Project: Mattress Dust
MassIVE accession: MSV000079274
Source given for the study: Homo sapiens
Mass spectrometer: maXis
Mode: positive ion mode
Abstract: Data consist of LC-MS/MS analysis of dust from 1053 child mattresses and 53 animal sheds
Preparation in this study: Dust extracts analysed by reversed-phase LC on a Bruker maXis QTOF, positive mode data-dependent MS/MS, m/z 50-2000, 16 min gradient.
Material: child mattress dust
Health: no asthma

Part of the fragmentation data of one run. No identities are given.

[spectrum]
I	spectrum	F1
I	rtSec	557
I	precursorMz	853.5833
peak 133.084 I=3
peak 853.585 I=100

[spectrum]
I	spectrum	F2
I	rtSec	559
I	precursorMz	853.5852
peak 853.587 I=100

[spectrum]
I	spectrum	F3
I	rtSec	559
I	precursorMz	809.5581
peak 133.086 I=2
peak 809.559 I=100

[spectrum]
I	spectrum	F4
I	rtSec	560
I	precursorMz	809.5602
peak 133.085 I=1
peak 809.560 I=100

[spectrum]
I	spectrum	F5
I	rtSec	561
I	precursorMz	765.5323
peak 765.534 I=100

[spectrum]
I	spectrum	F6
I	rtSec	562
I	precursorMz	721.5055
peak 721.508 I=100

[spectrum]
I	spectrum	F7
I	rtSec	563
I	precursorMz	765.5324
peak 471.235 I=1
peak 765.532 I=100

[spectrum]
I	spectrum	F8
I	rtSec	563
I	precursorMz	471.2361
peak 142.937 I=13
peak 391.273 I=5
peak 471.236 I=100

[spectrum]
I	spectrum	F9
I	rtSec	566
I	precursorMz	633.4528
peak 133.086 I=1
peak 633.454 I=100

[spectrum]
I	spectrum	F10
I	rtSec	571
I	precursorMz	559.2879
peak 142.940 I=3
peak 391.279 I=1
peak 439.338 I=8
peak 440.341 I=3
peak 441.340 I=1
peak 455.335 I=1
peak 479.330 I=3
peak 480.338 I=2
peak 501.379 I=2
peak 559.288 I=100

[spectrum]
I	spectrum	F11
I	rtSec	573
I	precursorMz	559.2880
peak 142.938 I=4
peak 439.342 I=6
peak 559.287 I=100

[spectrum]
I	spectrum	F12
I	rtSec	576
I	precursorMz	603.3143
peak 133.086 I=1
peak 142.939 I=1
peak 310.308 I=1
peak 483.364 I=9
peak 484.368 I=2
peak 523.358 I=2
peak 524.357 I=1
peak 600.410 I=1
peak 603.315 I=100

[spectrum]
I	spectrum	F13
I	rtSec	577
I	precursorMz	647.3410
peak 527.391 I=5
peak 528.392 I=2
peak 567.389 I=1
peak 645.313 I=1
peak 647.342 I=100

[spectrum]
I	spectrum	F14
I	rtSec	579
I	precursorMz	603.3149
peak 142.939 I=2
peak 483.366 I=6
peak 484.371 I=2
peak 523.358 I=5
peak 603.315 I=100

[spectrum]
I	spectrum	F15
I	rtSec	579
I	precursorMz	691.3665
peak 571.414 I=3
peak 573.686 I=2
peak 691.367 I=100

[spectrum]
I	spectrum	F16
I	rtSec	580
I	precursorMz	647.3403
peak 133.087 I=1
peak 527.390 I=6
peak 528.385 I=2
peak 647.342 I=100

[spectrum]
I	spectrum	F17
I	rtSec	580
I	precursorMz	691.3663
peak 571.418 I=3
peak 691.366 I=100

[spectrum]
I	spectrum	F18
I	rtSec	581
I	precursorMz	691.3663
peak 133.085 I=1
peak 571.420 I=4
peak 572.424 I=1
peak 611.405 I=1
peak 691.367 I=100

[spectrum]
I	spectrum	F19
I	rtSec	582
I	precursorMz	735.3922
peak 325.269 I=1
peak 436.339 I=3
peak 615.441 I=4
peak 633.443 I=1
peak 634.443 I=2
peak 735.394 I=100

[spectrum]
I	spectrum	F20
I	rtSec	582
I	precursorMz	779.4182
peak 133.087 I=3
peak 144.077 I=3
peak 155.100 I=2
peak 177.112 I=4
peak 184.072 I=5
peak 188.103 I=2
peak 210.116 I=2
peak 232.126 I=2
peak 369.295 I=3
peak 377.208 I=2
peak 677.477 I=2
peak 779.418 I=100

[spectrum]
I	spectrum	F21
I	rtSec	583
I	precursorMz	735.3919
peak 615.443 I=4
peak 633.453 I=1
peak 735.393 I=100

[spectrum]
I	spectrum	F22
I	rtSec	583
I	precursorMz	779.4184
peak 133.086 I=5
peak 144.076 I=2
peak 166.089 I=3
peak 177.112 I=3
peak 184.073 I=4
peak 188.102 I=2
peak 333.190 I=2
peak 421.234 I=2
peak 659.466 I=3
peak 678.485 I=2
peak 679.485 I=2
peak 779.418 I=100

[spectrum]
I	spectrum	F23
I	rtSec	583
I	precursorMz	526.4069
peak 133.084 I=4
peak 144.078 I=3
peak 177.111 I=2
peak 221.139 I=3
peak 333.182 I=3
peak 377.216 I=4
peak 524.544 I=3
peak 526.407 I=100

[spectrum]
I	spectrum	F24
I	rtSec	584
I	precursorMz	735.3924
peak 133.085 I=4
peak 155.098 I=2
peak 177.110 I=2
peak 634.454 I=2
peak 735.393 I=100

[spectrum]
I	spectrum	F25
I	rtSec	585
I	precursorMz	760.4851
peak 133.085 I=6
peak 144.076 I=8
peak 166.087 I=3
peak 177.112 I=5
peak 184.073 I=14
peak 188.105 I=6
peak 221.132 I=3
peak 289.165 I=3
peak 333.187 I=4
peak 677.483 I=6
peak 758.510 I=5
peak 760.485 I=100

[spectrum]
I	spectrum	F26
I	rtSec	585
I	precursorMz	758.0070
peak 133.086 I=38
peak 144.076 I=32
peak 161.119 I=15
peak 166.089 I=25
peak 177.112 I=40
peak 184.072 I=100
peak 188.103 I=22
peak 210.115 I=13
peak 221.136 I=17
peak 311.292 I=14
peak 421.241 I=22
peak 677.485 I=36
peak 691.365 I=16
peak 757.996 I=16

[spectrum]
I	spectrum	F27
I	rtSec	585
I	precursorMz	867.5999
peak 867.470 I=20
peak 867.600 I=100

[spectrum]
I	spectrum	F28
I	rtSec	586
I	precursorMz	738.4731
peak 133.086 I=6
peak 144.077 I=5
peak 166.088 I=4
peak 177.112 I=6
peak 188.102 I=3
peak 221.142 I=2
peak 333.189 I=4
peak 377.216 I=5
peak 421.240 I=2
peak 735.393 I=16
peak 735.518 I=12
peak 736.395 I=15
peak 736.528 I=8
peak 738.473 I=100

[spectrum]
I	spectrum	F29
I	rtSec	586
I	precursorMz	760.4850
peak 133.087 I=9
peak 177.110 I=5
peak 184.073 I=32
peak 333.186 I=6
peak 377.213 I=6
peak 677.475 I=10
peak 757.993 I=5
peak 760.485 I=100

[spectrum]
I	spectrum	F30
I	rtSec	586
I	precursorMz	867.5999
peak 865.523 I=5
peak 867.603 I=100
